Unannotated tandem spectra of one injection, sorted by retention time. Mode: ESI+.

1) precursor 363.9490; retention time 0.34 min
57.0709|36;116.0532|38;149.0239|48;172.1161|100;204.0877|12;236.0602|80;268.0326|5

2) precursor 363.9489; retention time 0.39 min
57.0709|19;116.0534|30;149.0238|21;172.1160|100;204.0882|10;236.0602|78;268.0319|5

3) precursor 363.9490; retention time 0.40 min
57.0709|26;116.0536|31;149.0238|31;172.1160|100;204.0880|11;236.0602|81;237.0627|7;268.0318|11

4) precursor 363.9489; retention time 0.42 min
57.0708|19;116.0535|32;149.0239|20;172.1160|100;204.0872|13;236.0603|74;268.0310|10

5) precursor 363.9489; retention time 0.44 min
57.0709|22;59.9911|4;116.0535|35;149.0238|17;172.1160|100;204.0882|8;236.0604|66;268.0322|11

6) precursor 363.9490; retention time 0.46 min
57.0708|24;59.9912|7;116.0536|26;149.0237|14;172.1160|100;204.0874|11;236.0603|78;268.0325|7

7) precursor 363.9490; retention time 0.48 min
57.0708|25;59.9910|6;116.0535|44;149.0238|14;172.1159|100;204.0880|12;236.0602|50;268.0316|5

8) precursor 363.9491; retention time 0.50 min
57.0707|18;59.9911|8;116.0534|42;149.0238|9;172.1159|100;173.1188|4;204.0876|9;236.0602|45;268.0327|5

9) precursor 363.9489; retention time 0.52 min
57.0708|19;59.9910|7;116.0535|46;149.0237|11;172.1160|100;173.1194|4;204.0878|10;236.0603|56;237.0639|4;268.0325|6

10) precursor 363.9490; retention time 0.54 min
57.0708|19;59.9912|7;116.0534|42;149.0239|11;172.1159|100;173.1192|6;204.0882|10;236.0604|54;268.0323|6

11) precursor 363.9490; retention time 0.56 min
57.0707|17;59.9911|6;116.0535|46;149.0239|8;172.1160|100;173.1189|6;204.0881|11;236.0603|42;268.0327|5

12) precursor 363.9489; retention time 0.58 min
57.0708|19;59.9912|6;116.0535|43;149.0240|9;172.1160|100;173.1197|6;204.0881|10;236.0603|47;268.0324|5

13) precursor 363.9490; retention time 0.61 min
57.0708|19;59.9911|7;116.0535|42;149.0238|8;172.1160|100;173.1196|5;204.0880|11;236.0602|54;268.0331|5

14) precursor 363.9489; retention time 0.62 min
57.0708|19;59.9912|8;116.0535|43;149.0237|5;172.1159|100;173.1194|5;204.0882|12;236.0602|48

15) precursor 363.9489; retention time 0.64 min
57.0708|18;59.9911|6;116.0534|41;149.0240|9;172.1160|100;173.1190|6;204.0879|11;236.0603|48;268.0320|5

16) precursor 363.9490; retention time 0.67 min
57.0708|16;59.9911|6;116.0535|43;149.0238|8;172.1160|100;173.1194|5;204.0882|13;236.0603|53;268.0324|5

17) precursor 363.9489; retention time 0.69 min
57.0708|14;59.9912|7;116.0535|47;172.1160|100;173.1194|5;204.0882|12;236.0603|54;268.0327|5

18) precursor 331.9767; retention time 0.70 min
57.0708|17;59.9911|7;98.9850|8;116.0535|45;166.9864|46;172.1160|100;173.1190|4;204.0882|32;236.0603|37;268.0321|18

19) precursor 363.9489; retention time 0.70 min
57.0708|20;59.9911|6;116.0535|45;149.0237|6;172.1159|100;173.1190|4;204.0883|13;236.0604|60;268.0331|7

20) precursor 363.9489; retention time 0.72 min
57.0708|17;59.9912|6;116.0535|44;149.0239|10;172.1160|100;173.1195|6;204.0882|11;236.0603|53;237.0625|4;268.0321|6

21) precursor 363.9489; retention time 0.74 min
57.0708|24;59.9912|8;116.0535|48;149.0239|17;172.1160|100;173.1196|6;204.0883|11;236.0603|53;268.0331|5

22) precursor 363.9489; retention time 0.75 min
57.0708|29;59.9912|7;116.0535|44;149.0240|19;172.1161|100;173.1196|6;204.0881|12;236.0604|57;268.0327|5

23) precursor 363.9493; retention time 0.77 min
57.0708|24;116.0535|34;149.0239|27;172.1160|100;173.1195|6;204.0882|13;236.0603|78;237.0630|5;268.0325|10

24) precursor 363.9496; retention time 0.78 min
57.0708|55;59.9911|7;116.0534|44;149.0238|53;150.0271|5;172.1160|100;173.1197|6;204.0882|12;236.0602|52;268.0316|5

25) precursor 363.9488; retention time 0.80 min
57.0708|75;116.0534|18;149.0239|100;150.0273|10;172.1160|58;204.0882|6;236.0603|46;268.0312|5

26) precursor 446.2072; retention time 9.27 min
281.1291|19;325.1192|100;326.1223|9;431.1850|12

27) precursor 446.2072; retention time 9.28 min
281.1292|22;325.1193|100;326.1225|8;431.1853|13

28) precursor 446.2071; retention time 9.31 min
281.1292|19;325.1193|100;326.1223|8;431.1852|13

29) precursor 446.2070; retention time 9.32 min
281.1292|19;325.1193|100;326.1225|9;431.1854|11

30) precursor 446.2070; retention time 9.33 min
281.1293|19;325.1193|100;326.1227|9;431.1855|13

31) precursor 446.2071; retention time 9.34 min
281.1292|18;325.1193|100;326.1223|8;431.1852|11

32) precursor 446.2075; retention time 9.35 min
281.1291|20;325.1192|100;326.1221|9;431.1852|12

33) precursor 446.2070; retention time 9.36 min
281.1292|17;325.1192|100;326.1223|9;431.1852|12

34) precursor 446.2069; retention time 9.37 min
281.1291|18;325.1192|100;326.1224|8;431.1852|10

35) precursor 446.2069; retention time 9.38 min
281.1291|16;325.1192|100;326.1224|8;431.1852|11

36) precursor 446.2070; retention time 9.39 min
281.1292|17;325.1192|100;326.1223|7;431.1851|11

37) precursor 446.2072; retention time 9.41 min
281.1292|17;325.1192|100;326.1225|9;431.1852|11

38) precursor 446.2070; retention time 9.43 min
281.1291|17;325.1192|100;326.1223|9;431.1849|11

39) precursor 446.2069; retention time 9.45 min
281.1291|17;325.1191|100;326.1223|9;431.1852|10

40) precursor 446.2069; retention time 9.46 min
281.1291|18;325.1191|100;326.1222|8;431.1852|11

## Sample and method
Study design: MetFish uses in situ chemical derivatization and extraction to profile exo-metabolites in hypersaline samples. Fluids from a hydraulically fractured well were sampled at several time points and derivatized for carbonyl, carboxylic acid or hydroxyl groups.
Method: hydroxyl derivatization
Run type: blank
Title: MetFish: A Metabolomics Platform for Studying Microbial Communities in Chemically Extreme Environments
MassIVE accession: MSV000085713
